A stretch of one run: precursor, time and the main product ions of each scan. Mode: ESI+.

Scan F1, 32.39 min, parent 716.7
453.1;2|527.2;5|528.4;3|537.7;3|546.6;2|551.6;2|559.5;3|573.6;30|574.5;10|575.6;9
576.6;6|591.5;2|617.5;3|624.1;2|625.1;2|626.2;8|657.6;13|659.3;100|660.3;33|661.4;4
671.6;37|672.5;11|673.5;4|682.0;3|695.2;6|696.9;4|697.5;3|698.3;6|698.7;3|699.2;4
700.3;4|701.3;3|702.0;4|703.9;3|714.6;2

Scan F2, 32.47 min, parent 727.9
374.5;3|573.6;5|627.6;2|628.5;2|659.4;100|659.7;13|660.3;35|660.5;4|661.3;10|671.5;10
709.5;3

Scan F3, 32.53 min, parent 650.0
311.3;27|337.9;18|363.4;20|406.9;18|429.4;24|437.0;19|443.3;25|463.5;62|478.5;31|483.4;23
485.3;23|499.4;19|500.4;24|509.5;56|515.3;39|523.4;32|525.5;25|567.5;77|593.8;20|602.6;27
603.2;22|604.4;20|615.4;20|624.1;23|626.4;32|630.7;37|631.5;100|632.5;83|633.2;47|636.3;35
637.4;84|638.3;19|639.3;39|640.0;40|641.1;24|648.4;19

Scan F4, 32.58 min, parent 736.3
236.3;12|401.3;23|454.4;100|455.4;22|456.4;18|466.3;36|472.4;22|473.4;14|480.4;88|481.4;16
482.5;17|498.5;15|523.6;28|636.6;16|637.4;26|659.4;31|660.4;15|677.4;13|681.4;11|689.6;20
693.6;17|695.3;11|701.5;20|708.3;20|711.3;12|713.2;17|714.0;11|717.1;12|717.6;12|718.6;14
719.3;15|720.3;11|724.4;14|726.0;11|727.1;22|736.6;14

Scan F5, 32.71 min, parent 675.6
366.3;18|393.2;19|481.2;36|519.3;21|533.5;25|535.5;100|538.8;30|551.6;18|577.4;20|587.5;28
606.7;30|610.5;33|613.4;19|615.4;39|617.3;19|619.5;19|623.3;19|627.8;19|629.5;45|631.6;70
636.2;26|637.2;26|639.4;19|641.4;21|645.3;17|651.0;56|651.3;37|655.3;24|655.9;37|656.5;23
657.6;26|658.7;28|659.2;47|662.0;26|664.9;17|667.0;18

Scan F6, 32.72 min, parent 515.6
199.1;20|329.3;4|338.3;4|346.3;3|366.3;7|371.3;10|413.3;3|423.2;100|424.2;18|425.2;5
443.1;5|449.4;4|463.4;5|480.3;3|481.3;5|485.4;4|487.1;5|487.7;4|492.5;4|492.9;3
494.0;6|496.5;13|497.3;13|497.7;6|498.5;11|499.3;8|500.1;4|500.5;3|500.9;5|502.2;10
503.6;4|506.6;5

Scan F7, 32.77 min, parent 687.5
331.1;37|349.0;75|435.6;10|441.2;17|531.3;18|533.3;44|534.3;17|545.5;65|546.5;25|547.4;17
563.6;11|569.3;10|587.5;35|588.5;12|589.6;16|590.6;12|617.5;16|618.9;17|619.6;18|640.8;26
641.2;28|643.5;58|643.8;11|644.4;18|650.1;10|660.3;11|665.0;32|665.7;15|667.5;42|669.4;100
670.3;16|674.2;13|675.9;14|676.7;11|677.3;12|685.5;19

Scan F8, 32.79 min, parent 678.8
506.6;3|523.6;6|537.6;100|537.9;15|538.6;40|538.8;4|539.5;7|631.5;2

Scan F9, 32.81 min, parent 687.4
331.1;22|349.1;67|503.4;12|515.3;28|523.7;23|531.2;13|533.4;49|545.5;66|546.5;11|547.5;12
551.0;14|573.2;14|587.5;48|589.5;32|595.3;27|617.5;14|618.9;31|620.6;15|641.4;16|643.5;100
644.5;49|651.3;40|655.1;12|661.8;14|664.9;22|665.5;43|666.3;14|667.8;23|669.4;76|669.7;47
670.4;35|670.7;13|671.7;11|672.9;23|675.9;18|678.3;15

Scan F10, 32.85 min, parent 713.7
374.4;17|401.3;9|525.4;24|526.4;7|527.2;20|528.3;7|537.4;17|538.5;7|539.4;15|549.5;24
551.6;20|552.6;9|559.5;28|571.5;77|572.6;32|573.5;100|574.6;28|589.5;10|591.6;8|613.6;13
614.6;9|655.4;12|657.5;24|658.5;9|666.0;10|666.8;7|669.5;64|670.5;23|671.6;77|672.5;18
693.4;20|694.7;30|695.4;13|695.8;8|696.6;9|711.5;15

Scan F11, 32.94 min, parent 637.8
525.3;45|525.5;3|526.2;17|527.3;3|581.3;100|581.6;16|582.2;27|582.4;5|583.2;4

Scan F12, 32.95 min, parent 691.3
299.3;3|520.6;2|535.6;5|537.6;9|549.6;62|549.8;8|550.6;22|550.9;2|551.6;100|551.8;6
552.6;8|645.4;2

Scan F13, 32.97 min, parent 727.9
573.6;4|628.5;3|659.4;100|659.7;5|660.3;34|660.6;2|661.3;10|671.6;8

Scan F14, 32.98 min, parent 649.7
187.3;22|265.1;14|347.3;17|365.2;15|367.3;18|417.3;15|433.3;16|457.4;16|463.5;39|467.1;16
485.5;24|499.4;32|500.3;14|503.1;16|509.5;53|553.4;20|565.5;16|567.4;55|568.4;23|583.3;17
592.5;17|600.3;16|602.4;20|603.4;26|609.3;23|614.3;23|624.4;23|630.5;22|630.9;22|631.5;54
632.5;42|633.4;48|636.4;32|637.4;100|638.4;29|641.8;21

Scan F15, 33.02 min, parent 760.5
338.5;8|374.3;6|480.4;37|481.4;8|545.0;6|549.5;18|556.8;8|573.6;20|574.6;9|587.5;5
589.5;11|624.9;5|659.3;100|660.4;49|661.4;7|671.7;7|673.6;19|674.6;9|675.6;6|680.7;6
692.9;6|713.4;8|714.4;11|718.5;8|724.8;6|729.3;8|740.6;7|741.4;12|741.7;5|743.7;12
749.1;13|749.6;32|750.0;19|750.5;7|758.3;11|758.7;5

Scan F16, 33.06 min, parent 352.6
175.5;2|195.5;2|212.3;4|217.1;6|217.4;2|226.4;2|227.0;7|248.3;2|279.3;3|299.3;2
301.4;4|307.2;2|309.3;3|317.3;11|318.3;5|329.4;65|329.6;7|330.4;15|331.3;7|333.4;5
333.8;3|334.3;7|335.3;100|335.6;6|336.4;22|337.2;3|338.2;3|341.0;2

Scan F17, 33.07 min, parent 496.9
363.0;4|385.2;3|408.5;14|409.5;3|410.9;3|411.3;3|422.5;37|422.8;3|423.5;16|427.3;3
429.3;3|431.0;3|437.1;2|439.5;7|477.5;4|478.5;4|479.5;100|479.8;11|480.5;36|480.8;3
481.6;8|484.1;2

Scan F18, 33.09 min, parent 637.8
525.3;45|525.5;4|526.2;15|527.3;4|581.3;100|581.5;17|582.2;31|582.5;4|583.3;4

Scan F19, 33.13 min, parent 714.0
401.2;7|526.4;10|527.3;23|537.5;9|549.5;16|550.6;8|551.6;28|559.5;17|560.6;7|571.5;89
572.6;26|573.6;100|573.8;13|574.6;36|575.7;7|589.5;7|591.6;15|615.4;10|655.5;10|657.5;28
658.5;10|659.4;7|668.9;8|669.5;67|669.8;11|670.5;32|671.6;80|672.6;24|676.6;9|689.6;7
690.5;7|694.5;15|695.0;15|695.6;8|697.4;16|698.3;8

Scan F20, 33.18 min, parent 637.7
525.2;44|525.5;3|526.2;15|527.2;4|581.3;100|581.5;21|582.2;31|582.5;3|583.2;5

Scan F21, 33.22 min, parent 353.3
179.4;2|193.2;3|210.4;3|216.3;4|217.0;10|227.0;9|273.2;2|287.2;8|289.4;3|299.4;4
301.4;3|303.8;4|307.3;2|313.2;3|314.2;3|315.2;2|317.3;10|317.5;3|318.3;5|319.3;10
321.5;3|328.4;4|329.4;100|330.4;23|331.3;7|333.3;8|334.3;10|334.6;3|335.3;100|335.6;4
336.4;29|337.4;7|344.1;5|346.6;3|347.3;4|349.6;2

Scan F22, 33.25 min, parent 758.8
338.4;7|480.4;29|498.5;7|549.6;6|554.9;4|559.4;4|573.5;20|574.5;6|588.5;5|631.0;5
659.3;100|659.7;6|660.4;36|669.6;66|670.6;28|671.6;7|673.6;13|682.7;4|686.6;4|691.3;4
697.5;7|698.5;4|711.1;4|722.4;5|723.4;5|729.6;4|734.3;7|738.6;5|739.5;8|740.4;4
748.0;12|749.0;39|749.5;18|750.0;9|756.6;44|757.1;7

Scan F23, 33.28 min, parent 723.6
360.4;6|384.2;7|387.2;3|401.2;8|415.3;8|466.2;11|480.3;4|606.6;4|627.5;41|632.0;4
635.4;5|636.4;5|637.5;5|653.3;3|654.9;3|655.3;3|659.4;8|660.3;4|661.4;7|662.3;4
663.5;5|665.5;6|675.6;7|679.5;8|685.6;5|689.6;5|699.2;10|703.5;7|705.5;16|705.9;4
706.5;7|709.4;5|709.9;3|714.1;3|714.8;4|721.6;100

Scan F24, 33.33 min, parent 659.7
292.6;17|321.1;6|349.2;10|391.2;100|391.4;11|392.1;16|396.3;13|401.4;6|419.5;7|458.4;15
492.9;10|515.4;9|537.5;5|542.4;6|543.4;7|553.3;8|554.0;10|559.3;11|566.8;7|580.9;9
585.4;7|590.4;10|592.6;9|603.1;6|616.4;11|622.1;26|628.8;10|634.3;9|636.4;10|637.3;10
638.5;26|641.5;21|643.3;11|651.0;7|653.8;29|657.3;6

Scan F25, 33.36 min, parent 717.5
527.2;3|552.5;2|574.5;13|575.5;9|576.6;3|577.6;3|626.2;3|658.7;3|659.4;100|659.6;10
660.3;32|660.6;3|661.4;6|672.5;12|673.6;2|690.3;2|698.5;3|699.4;2

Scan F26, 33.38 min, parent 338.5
121.5;4|135.5;4|149.4;5|163.4;4|191.5;4|212.3;4|219.4;3|226.2;4|233.4;4|240.4;3
247.4;5|251.3;2|254.5;4|275.3;3|282.3;4|296.4;3|303.4;100|303.7;4|304.4;16|319.3;5
320.4;4|321.4;88|321.7;7|322.4;15

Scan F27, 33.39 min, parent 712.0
401.3;8|464.2;6|525.4;24|527.4;9|537.5;12|538.4;8|539.4;6|549.6;17|550.5;8|551.6;15
557.5;9|559.5;9|571.5;100|572.5;53|573.6;55|589.6;9|613.6;13|614.4;8|626.1;8|643.2;6
655.5;12|657.7;6|664.5;6|665.4;6|669.5;64|669.8;6|670.5;22|671.5;23|676.2;6|689.5;16
693.6;6|694.7;23|695.1;11|695.6;15|698.7;7|700.3;8

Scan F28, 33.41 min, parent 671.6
392.1;16|477.3;14|492.5;25|535.2;18|548.9;19|551.5;36|552.5;13|557.4;19|571.5;25|572.5;21
573.5;100|574.5;31|583.9;13|604.8;20|611.3;14|613.4;17|620.6;16|625.9;15|626.4;21|628.5;13
631.9;15|640.4;36|642.4;16|646.8;14|650.2;49|651.5;40|652.8;26|654.2;17|655.6;14|658.3;18
660.8;14|663.3;32|669.5;80

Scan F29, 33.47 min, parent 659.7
339.4;5|340.6;9|349.1;9|350.4;13|367.5;6|391.2;100|391.5;11|392.1;9|393.3;7|425.3;14
463.3;10|464.3;6|472.1;6|482.8;37|505.5;6|513.3;7|525.3;13|537.8;8|547.4;7|549.5;6
553.1;5|559.3;6|568.5;9|589.0;8|592.0;6|598.8;16|613.6;9|621.5;18|625.3;7|626.5;13
635.4;9|636.4;13|637.1;13|641.2;24|642.3;12|643.1;10

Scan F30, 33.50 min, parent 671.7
284.4;33|332.4;29|349.0;37|360.3;58|429.3;26|467.3;37|529.3;40|531.6;34|544.0;41|565.4;38
571.5;100|572.7;54|573.5;52|604.5;37|612.0;31|614.5;37|618.4;42|628.5;27|629.2;51|629.6;26
632.5;37|641.5;31|643.5;32|644.5;32|650.3;67|651.2;73|653.9;34|655.1;29|655.6;62|657.9;43
661.1;81|662.8;46|669.6;75|669.9;30

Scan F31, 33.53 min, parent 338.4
149.5;6|151.4;4|163.4;6|177.4;8|191.3;3|219.4;6|223.4;3|226.4;4|233.3;4|237.3;3
240.4;8|247.3;5|254.3;6|268.4;7|282.4;5|283.3;2|302.4;4|303.4;100|303.7;7|304.4;30
319.4;6|320.3;3|321.4;99|321.7;10|322.3;17

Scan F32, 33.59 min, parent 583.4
281.4;5|305.4;12|319.3;7|323.3;68|323.6;10|324.4;18|337.4;40|338.4;9|341.3;24|342.3;9
351.4;6|355.4;14|414.1;5|469.2;23|470.3;9|515.2;22|516.3;9|525.2;100|526.2;68|527.2;9
547.4;7|553.4;7|559.4;5|560.4;5|563.4;8|564.5;5|565.5;53|566.5;19|566.9;7|567.4;6
569.1;5|569.6;5|570.3;7|572.3;8|576.5;6|581.4;5

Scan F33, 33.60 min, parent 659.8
308.4;6|311.3;16|345.3;6|352.1;9|373.3;9|391.2;100|392.2;9|419.6;8|456.6;9|465.3;11
483.4;9|490.3;7|533.5;13|546.4;7|548.3;8|559.4;9|563.5;8|576.0;15|581.6;9|591.6;12
610.1;23|611.6;9|617.7;13|620.3;19|622.1;10|627.6;15|635.5;11|636.4;25|639.6;12|640.2;37
641.5;24|642.4;15|646.9;34|648.0;14|648.8;7|649.9;25

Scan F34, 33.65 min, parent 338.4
135.5;6|149.4;8|163.4;5|177.4;5|191.4;4|205.3;6|212.4;3|219.4;5|221.4;5|233.3;4
238.2;2|240.4;5|251.5;5|254.4;5|268.5;7|282.4;4|303.4;96|303.7;6|304.3;19|304.8;5
319.4;4|321.4;100|321.7;8|322.3;19|322.7;3

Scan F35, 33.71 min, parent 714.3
320.8;4|401.2;5|526.4;4|527.3;12|538.5;9|539.5;4|549.6;6|551.6;25|552.6;13|559.5;17
560.5;5|571.5;59|571.8;4|572.5;29|573.5;100|573.9;5|574.6;50|575.6;7|589.5;6|591.5;7
657.6;23|659.4;15|669.5;74|670.6;24|671.6;85|671.8;6|672.5;19|673.6;4|678.5;5|679.4;5
680.8;4|681.8;4|694.7;17|695.7;8|696.5;9|709.8;4

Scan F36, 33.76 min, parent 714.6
526.4;6|527.4;11|538.4;8|539.4;5|549.6;5|551.6;11|552.6;6|559.6;17|571.6;52|571.8;6
572.5;26|573.6;100|574.6;44|575.6;10|589.5;6|591.6;6|615.6;4|646.2;4|647.4;4|655.4;4
657.5;22|658.7;7|659.4;26|659.6;5|664.4;4|669.5;45|670.0;5|670.5;20|671.5;77|671.9;5
672.5;24|689.4;4|690.7;4|694.7;12|695.6;8|696.4;4

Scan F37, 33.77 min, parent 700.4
360.4;9|361.3;9|401.2;6|403.4;4|523.6;4|537.6;28|538.6;12|545.6;13|546.5;6|559.5;100
559.9;4|560.5;42|561.6;10|563.2;9|565.1;5|573.1;5|577.5;7|578.5;6|631.2;10|633.2;4
643.5;15|644.5;6|655.0;7|655.4;6|657.5;82|657.8;5|658.5;38|659.4;14|669.5;4|673.0;7
675.9;5|679.1;4|680.5;4|681.6;5|682.7;9|683.5;10

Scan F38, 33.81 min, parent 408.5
151.3;2|192.3;3|206.3;3|220.3;13|221.3;51|221.5;5|222.3;19|248.3;9|249.3;25|250.3;77
250.6;6|251.3;12|266.3;70|266.6;6|267.3;12|278.2;3|294.3;10|309.2;3|334.3;6|335.3;2
337.4;2|338.4;3|353.1;3|355.6;2|362.3;100|362.6;5|363.3;22|364.3;3|366.4;4|385.4;2
388.3;2|389.2;7|390.4;3|391.3;8|392.3;4|398.9;3

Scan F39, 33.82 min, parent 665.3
339.4;6|439.2;3|523.6;100|524.5;29|524.8;2|525.6;5|551.4;6|552.4;4|607.4;12|608.5;7
609.4;2|627.4;3|629.3;3|640.8;4|645.3;3|646.0;2|646.5;3|647.4;5|648.0;3|648.6;5
651.5;3|663.5;8

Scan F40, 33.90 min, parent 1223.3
716.1;2|878.2;13|1040.2;38|1041.2;5|1223.0;100|1223.3;17

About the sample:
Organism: Actinobacteria
Acquired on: amaZon ETD
Preparation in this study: 1 L cultures in IPS-2 medium extracted with EtOAc or BuOH; 100 ug analysed by LC-MS/MS on amaZon ETD ion trap.
Study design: Extracts of marine actinomycete strains from a culture library were grown in IPS-2 medium and extracted with ethyl acetate or butanol for metabolomic profiling. The design compares strains and extraction solvents, with no replicates.
Run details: medium: IPS-2; extract: butanol; strain: CNT335; method: amaZon ETD ion trap
Project: actinomycete CNQ796, CNQ027, CNP993, CNP994, CNT335, CNX449, CNX657 extracts
